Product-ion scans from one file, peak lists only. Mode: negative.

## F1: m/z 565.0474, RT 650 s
323.1060, int 100.00
324.1877, int 8.68

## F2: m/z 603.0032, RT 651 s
211.1042, int 4.60
241.0114, int 4.71
323.1065, int 100.00
329.0312, int 5.68
358.9622, int 5.62
377.1051, int 8.88
441.1530, int 39.06
466.8353, int 6.47
470.1372, int 10.87
483.1132, int 28.22
491.0824, int 4.66
560.1413, int 58.69
585.1597, int 21.81

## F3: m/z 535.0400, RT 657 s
323.0940, int 100.00

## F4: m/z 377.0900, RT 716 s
215.0128, int 8.73
341.1543, int 100.00

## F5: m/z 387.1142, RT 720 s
341.1648, int 100.00

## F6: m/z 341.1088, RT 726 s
100.9773, int 5.12
112.9666, int 17.00
118.9998, int 13.32
130.8833, int 4.64
142.9236, int 23.32
160.9091, int 19.56
178.9146, int 100.00

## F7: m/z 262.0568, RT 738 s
96.0288, int 19.06
128.0561, int 7.43
138.1698, int 4.42
142.0231, int 37.18
157.9981, int 86.67
172.0947, int 5.46
200.0143, int 14.90
202.0258, int 100.00
217.9541, int 23.86
219.0177, int 6.76
244.0555, int 6.20

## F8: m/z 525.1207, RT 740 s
201.9911, int 10.12
262.0957, int 100.00

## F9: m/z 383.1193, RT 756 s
191.0696, int 100.00

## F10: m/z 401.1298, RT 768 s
191.0042, int 4.56
209.0963, int 100.00

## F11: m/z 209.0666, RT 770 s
84.8761, int 11.86
86.9397, int 12.74
98.9408, int 5.56
110.8788, int 12.95
129.0082, int 100.00
140.9888, int 8.78
158.9095, int 49.12

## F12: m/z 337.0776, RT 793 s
277.0999, int 100.00

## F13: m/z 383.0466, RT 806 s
134.0513, int 6.64
191.0099, int 100.00
346.9545, int 4.07
364.8311, int 38.94

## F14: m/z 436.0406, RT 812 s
259.1028, int 6.05
372.1278, int 100.00
373.0996, int 63.92

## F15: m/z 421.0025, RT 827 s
190.9682, int 100.00

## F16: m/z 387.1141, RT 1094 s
341.1323, int 100.00

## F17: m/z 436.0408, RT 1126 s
259.0043, int 6.18
372.1480, int 49.98
373.1220, int 89.21
374.1085, int 100.00

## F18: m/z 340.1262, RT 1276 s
178.0838, int 100.00

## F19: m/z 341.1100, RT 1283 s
178.0523, int 100.00
179.0547, int 26.42

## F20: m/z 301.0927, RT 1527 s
100.9062, int 15.83
112.9888, int 7.56
124.0106, int 12.19
139.0470, int 58.64
159.0207, int 12.52
161.0512, int 100.00
181.0011, int 4.22
223.1055, int 10.65

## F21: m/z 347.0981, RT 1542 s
301.1375, int 100.00

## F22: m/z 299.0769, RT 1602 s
137.0217, int 100.00

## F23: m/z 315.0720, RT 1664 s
107.9446, int 4.66
108.9376, int 8.72
150.9844, int 6.89
151.9445, int 37.72
153.0161, int 100.00
162.9550, int 7.50
165.0123, int 11.46
225.0559, int 8.32

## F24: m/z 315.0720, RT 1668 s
107.9814, int 6.38
109.0167, int 7.87
151.9731, int 34.08
153.0153, int 100.00
163.0164, int 11.23
165.0331, int 14.28
181.0343, int 4.28
207.0367, int 4.58
225.1050, int 8.83

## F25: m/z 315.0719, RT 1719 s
107.9623, int 5.28
109.0791, int 6.62
151.0738, int 8.13
152.0093, int 38.16
153.0253, int 100.00
163.0255, int 9.47
165.0908, int 11.78
195.0870, int 4.30
225.0899, int 9.51

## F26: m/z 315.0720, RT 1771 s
151.9878, int 34.25
153.0255, int 100.00
162.9659, int 4.26
165.0327, int 13.75
225.1769, int 6.18

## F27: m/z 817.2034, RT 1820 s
447.2494, int 32.42
608.5530, int 9.75
609.2361, int 100.00
655.2856, int 10.09

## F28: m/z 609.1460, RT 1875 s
285.0920, int 8.00
447.1866, int 100.00
489.1700, int 4.89

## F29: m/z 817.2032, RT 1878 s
447.2291, int 30.83
608.4026, int 8.48
609.1076, int 100.00
655.2225, int 4.63
770.6139, int 4.26

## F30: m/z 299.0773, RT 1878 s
137.0389, int 100.00
151.0777, int 7.20
179.0596, int 74.22
209.0416, int 22.94
239.0815, int 89.06

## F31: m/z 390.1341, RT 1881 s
272.2065, int 4.02
288.1332, int 4.42
306.1194, int 100.00

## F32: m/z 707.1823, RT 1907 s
353.2023, int 100.00

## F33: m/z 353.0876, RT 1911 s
135.0795, int 6.96
178.9621, int 43.21
191.0419, int 100.00

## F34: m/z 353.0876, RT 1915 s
134.9839, int 8.67
178.9836, int 42.63
191.0306, int 100.00

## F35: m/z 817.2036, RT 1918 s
447.1632, int 21.89
609.0551, int 100.00
610.1565, int 10.35

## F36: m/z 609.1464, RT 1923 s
285.0823, int 11.56
447.1417, int 100.00
489.2393, int 5.47

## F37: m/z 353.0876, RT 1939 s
134.9581, int 7.52
179.0134, int 43.16
191.0361, int 100.00

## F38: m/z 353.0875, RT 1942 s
134.9749, int 8.01
178.9841, int 43.04
191.0404, int 100.00

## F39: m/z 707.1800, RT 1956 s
353.1286, int 100.00

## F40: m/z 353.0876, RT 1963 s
135.0619, int 6.77
179.0092, int 44.17
191.0035, int 100.00

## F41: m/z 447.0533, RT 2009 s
139.0346, int 5.87
205.0127, int 19.30
251.0112, int 4.72
259.0438, int 100.00
269.0725, int 12.36
275.0330, int 38.84
291.0673, int 18.44
367.2372, int 16.49
368.2095, int 4.32

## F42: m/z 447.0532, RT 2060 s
172.1138, int 8.95
195.0200, int 10.44
199.1772, int 4.11
204.9744, int 21.15
241.0773, int 10.71
251.0186, int 7.58
259.1256, int 100.00
269.1639, int 5.98
275.0807, int 51.76
291.0829, int 11.63
298.2455, int 5.64
367.1079, int 20.31
370.2433, int 6.50

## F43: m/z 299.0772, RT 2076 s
136.9276, int 100.00

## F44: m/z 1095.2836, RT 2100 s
607.2408, int 4.15
625.2398, int 51.32
626.3131, int 11.30
771.2369, int 81.74
772.3581, int 19.29
787.2633, int 6.26
931.3359, int 5.89
933.1836, int 30.03
934.2588, int 5.89
949.2616, int 100.00
950.3704, int 30.91

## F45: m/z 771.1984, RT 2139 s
285.0939, int 19.45
447.1449, int 100.00
448.1583, int 11.33
609.1714, int 10.23

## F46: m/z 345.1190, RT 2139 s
299.1281, int 100.00

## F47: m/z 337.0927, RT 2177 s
119.0528, int 4.12
163.0021, int 100.00
191.0792, int 7.25

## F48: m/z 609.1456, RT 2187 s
285.1373, int 16.17
447.1841, int 100.00
448.2700, int 27.93
489.2167, int 12.06

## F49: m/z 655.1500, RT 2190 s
337.1439, int 100.00
338.1398, int 7.00

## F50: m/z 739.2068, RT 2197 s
422.1049, int 100.00

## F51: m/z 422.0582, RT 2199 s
180.0645, int 11.63
194.8710, int 6.66
225.9875, int 6.30
229.1216, int 5.73
244.0878, int 18.81
259.0270, int 100.00
260.1112, int 8.20
275.0834, int 39.67
301.1142, int 4.17
342.1539, int 17.71
343.2411, int 4.81

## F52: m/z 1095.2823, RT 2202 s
625.3102, int 46.02
770.7755, int 13.59
771.3773, int 53.66
933.2017, int 21.07
949.3484, int 100.00

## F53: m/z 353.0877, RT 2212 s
179.0184, int 5.59
191.0224, int 100.00

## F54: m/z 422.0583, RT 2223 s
180.0941, int 7.93
195.0551, int 4.95
226.0816, int 7.72
227.0196, int 4.22
228.9428, int 6.05
244.0328, int 18.05
259.0449, int 100.00
260.1265, int 6.86
275.0491, int 34.55
338.0914, int 10.11
342.1599, int 17.10
343.2483, int 5.44

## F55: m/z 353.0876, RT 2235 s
179.0364, int 6.50
191.0294, int 100.00

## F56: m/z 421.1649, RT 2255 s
277.1834, int 100.00

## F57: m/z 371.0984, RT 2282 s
325.2134, int 100.00

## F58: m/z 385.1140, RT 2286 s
223.0600, int 7.37
247.0559, int 100.00
265.1647, int 4.20
367.2197, int 10.09

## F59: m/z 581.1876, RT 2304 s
192.9953, int 5.32
371.3045, int 8.07
419.0724, int 100.00

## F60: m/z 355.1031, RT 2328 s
134.0886, int 5.39
160.0870, int 4.10
175.0382, int 38.43
193.1291, int 100.00
217.0652, int 66.21
235.1126, int 9.21
295.1231, int 6.96

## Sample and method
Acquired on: LTQ-FT
